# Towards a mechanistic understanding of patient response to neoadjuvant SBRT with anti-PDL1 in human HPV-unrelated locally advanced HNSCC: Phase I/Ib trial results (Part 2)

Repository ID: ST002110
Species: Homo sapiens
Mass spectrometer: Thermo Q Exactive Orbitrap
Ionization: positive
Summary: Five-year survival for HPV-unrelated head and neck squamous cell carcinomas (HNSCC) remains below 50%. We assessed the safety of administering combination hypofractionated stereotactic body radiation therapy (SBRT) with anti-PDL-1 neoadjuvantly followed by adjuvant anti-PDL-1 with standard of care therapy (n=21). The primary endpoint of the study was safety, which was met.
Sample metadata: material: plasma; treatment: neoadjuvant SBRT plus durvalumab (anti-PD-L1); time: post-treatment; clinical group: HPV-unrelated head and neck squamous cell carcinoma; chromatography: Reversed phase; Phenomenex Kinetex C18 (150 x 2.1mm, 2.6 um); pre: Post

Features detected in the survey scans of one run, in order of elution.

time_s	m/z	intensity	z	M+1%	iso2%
128	129.958	2.5e4	-	-	-
128	90.976	2.4e4	-	-	-
128	735.572	7.6e3	-	-	-
128	144.927	7.3e3	-	-	-
129	284.330	1.9e4	-	-	-
129	145.035	8.7e3	-	-	-
129	868.491	7.9e3	-	-	-
129	106.951	7.3e3	-	-	-
129	212.201	5.8e4	-	-	-
129	849.525	9.6e3	-	-	-
129	106.045	6.5e3	-	-	-
130	307.187	1.6e4	-	-	-
131	144.838	2.0e4	-	-	-
131	702.561	7.6e3	-	-	-
132	81.044	1.0e4	-	-	-
133	139.988	2.5e4	-	-	-
133	322.066	2.4e5	-	-	-
133	281.164	3.9e4	-	-	-
133	145.032	3.6e4	-	-	-
133	145.126	3.6e4	-	-	-
133	144.939	2.8e4	-	-	-
133	848.520	2.6e4	-	-	-
133	144.930	2.2e4	-	-	-
133	145.041	1.9e4	-	-	-
133	146.932	1.2e4	-	-	-
133	144.838	2.8e4	-	-	-
133	145.025	1.9e4	-	-	-
133	107.966	7.0e3	-	-	-
134	113.071	1.4e5	-	-	-
134	84.057	2.0e4	-	-	-
134	252.909	1.7e4	-	-	-
134	74.060	9.5e3	-	-	-
135	123.964	4.5e4	-	-	-
136	129.958	4.3e4	-	-	-
136	768.551	1.4e4	-	-	-
136	430.377	4.9e4	-	-	-
136	133.960	2.6e4	-	-	-
136	253.227	1.8e4	-	-	-
136	144.923	1.8e4	-	-	-
136	145.023	2.3e4	-	-	-
137	158.998	2.5e5	-	-	-
137	429.372	1.6e5	-	-	-
137	148.987	3.6e4	-	-	-
137	148.981	3.2e4	-	-	-
137	144.932	3.1e4	-	-	-
137	144.942	2.9e4	-	-	-
137	161.914	2.8e4	-	-	-
137	171.993	2.1e4	-	-	-
137	447.382	2.0e4	-	-	-
137	616.176	1.1e4	-	-	-
137	304.300	1.0e4	-	-	-
137	88.076	1.3e4	-	-	-
138	171.943	1.4e5	-	-	-
138	284.330	2.4e4	-	-	-
138	102.947	2.1e4	-	-	-
138	147.128	1.5e4	-	-	-
138	789.618	1.3e4	-	-	-
138	160.996	1.0e5	-	-	-
138	810.599	7.5e4	-	-	-
138	186.009	5.1e4	-	-	-
138	106.957	4.2e4	-	-	-
138	822.505	2.8e4	1	67	-
138	221.870	2.4e4	-	-	-
138	219.872	2.0e4	-	-	-
138	106.950	1.6e4	-	-	-
138	247.166	1.3e4	-	-	-
139	147.977	4.0e5	-	-	-
139	173.941	6.4e4	-	-	-
139	131.962	6.4e4	-	-	-
139	82.945	3.6e4	-	-	-
139	158.964	2.7e4	-	-	-
139	226.951	2.4e4	-	-	-
139	132.003	2.0e4	-	-	-
139	526.291	1.3e4	-	-	-
139	107.967	1.6e4	-	-	-
139	254.907	1.6e4	-	-	-
139	188.007	2.4e4	-	-	-
140	104.952	1.6e4	-	-	-
142	144.934	1.8e4	-	-	-
142	834.594	1.5e4	-	-	-
142	145.041	1.4e4	-	-	-
142	80.049	1.1e4	-	-	-
142	789.615	1.0e4	-	-	-
143	80.948	1.6e5	-	-	-
143	808.581	6.7e4	1	45	-
143	701.557	3.4e4	-	-	-
143	812.613	3.4e4	-	-	-
143	131.956	2.5e4	-	-	-
143	675.542	2.4e4	-	-	-
143	86.096	2.1e4	-	-	-
143	216.922	2.0e4	-	-	-
143	828.550	1.7e4	-	-	-
143	785.651	1.4e4	-	-	-
143	146.832	1.4e4	-	-	-
143	144.923	1.4e4	-	-	-
143	90.977	7.6e4	-	-	-
144	186.009	2.2e4	-	-	-
144	104.107	1.9e4	-	-	-
145	145.033	1.3e4	-	-	-
145	147.031	8.9e3	-	-	-
145	616.176	8.8e3	-	-	-
146	327.250	2.1e4	-	-	-
146	136.112	1.1e4	-	-	-
147	111.020	5.5e4	-	-	-
147	144.943	1.7e4	-	-	-
147	145.023	1.5e4	-	-	-
147	145.040	1.5e4	-	-	-
147	510.354	1.4e4	-	-	-
147	723.540	1.4e4	-	-	-
147	829.553	1.3e4	-	-	-
147	734.569	1.2e4	-	-	-
147	322.295	8.6e3	-	-	-
147	497.342	6.2e3	-	-	-
147	81.045	1.6e5	-	-	-
147	113.071	1.0e5	-	-	-
147	69.045	4.1e4	-	-	-
147	95.060	3.3e4	-	-	-
147	97.076	3.1e4	-	-	-
147	106.045	2.1e4	-	-	-
147	84.057	1.8e4	-	-	-
147	74.060	1.7e4	-	-	-
147	96.922	1.3e4	-	-	-
147	85.084	1.2e4	-	-	-
148	111.522	7.4e3	-	-	-
149	518.320	1.6e4	-	-	-
149	148.993	8.0e3	-	-	-
149	94.065	6.4e3	-	-	-
149	140.068	5.9e3	-	-	-
149	81.045	7.8e4	-	-	-
149	113.071	7.5e4	-	-	-
149	360.323	9.6e3	-	-	-
150	675.675	1.8e4	1	64	-
150	90.072	3.7e3	-	-	-
150	321.315	1.3e4	-	-	-
150	103.131	9.1e3	-	-	-
150	144.837	9.1e3	-	-	-
150	145.024	7.5e3	-	-	-
150	360.362	3.3e3	-	-	-
151	478.292	3.1e4	1	27	-
151	768.552	1.4e4	-	-	-
151	500.273	1.2e4	1	36	-
151	140.068	1.0e4	-	-	-
151	730.537	7.1e3	-	-	-
151	769.592	4.2e3	-	-	-
151	783.570	3.7e4	-	-	-
151	809.586	3.1e4	-	-	-
151	546.352	2.1e4	-	-	-
151	772.584	7.5e3	-	-	-
151	890.539	5.1e3	-	-	-
151	98.919	3.4e3	-	-	-
151	778.535	9.3e3	-	-	-
151	676.546	7.9e3	-	-	-
151	526.377	4.5e3	-	-	-
151	256.299	4.5e3	-	-	-
152	111.522	8.1e3	-	-	-
152	654.331	1.5e4	-	-	-
153	742.537	5.5e3	-	-	-
153	772.524	4.9e3	-	-	-
153	824.555	4.2e3	-	-	-
153	532.337	3.3e3	-	-	-
153	195.993	3.9e3	-	-	-
153	65.019	3.2e3	-	-	-
154	525.374	2.3e4	-	-	-
154	813.619	1.9e4	-	-	-
154	702.562	1.8e4	-	-	-
154	784.578	1.1e4	-	-	-
154	768.588	9.9e3	-	-	-
154	866.539	9.5e3	-	-	-
154	786.658	7.9e3	-	-	-
154	742.571	7.8e3	-	-	-
154	794.567	7.3e3	-	-	-
154	184.073	7.3e3	-	-	-
154	111.522	5.8e3	-	-	-
154	735.572	5.6e3	-	-	-
154	798.540	5.3e3	-	-	-
154	619.491	4.6e3	-	-	-
154	790.535	4.4e3	-	-	-
154	161.914	4.4e3	-	-	-
154	731.540	4.4e3	-	-	-
154	773.587	4.3e3	-	-	-
154	796.075	4.3e3	2	76	-
154	146.930	4.1e3	-	-	-
154	359.239	4.0e3	-	-	-
154	140.996	3.5e3	-	-	-
154	724.544	3.9e3	-	-	-
154	808.076	3.4e3	-	-	-
154	119.089	3.3e3	-	-	-
155	813.683	1.8e4	-	-	-
155	104.959	1.8e4	-	-	-
155	132.035	7.8e3	-	-	-
155	144.935	7.4e3	-	-	-
155	764.521	5.7e3	-	-	-
155	697.524	5.4e3	-	-	-
155	835.599	5.4e3	-	-	-
155	751.546	4.6e3	-	-	-
155	770.603	3.3e3	-	-	-
155	810.600	1.0e5	-	-	-
155	524.370	7.9e4	-	-	-
155	731.605	2.3e4	-	-	-
155	675.543	1.7e4	-	-	-
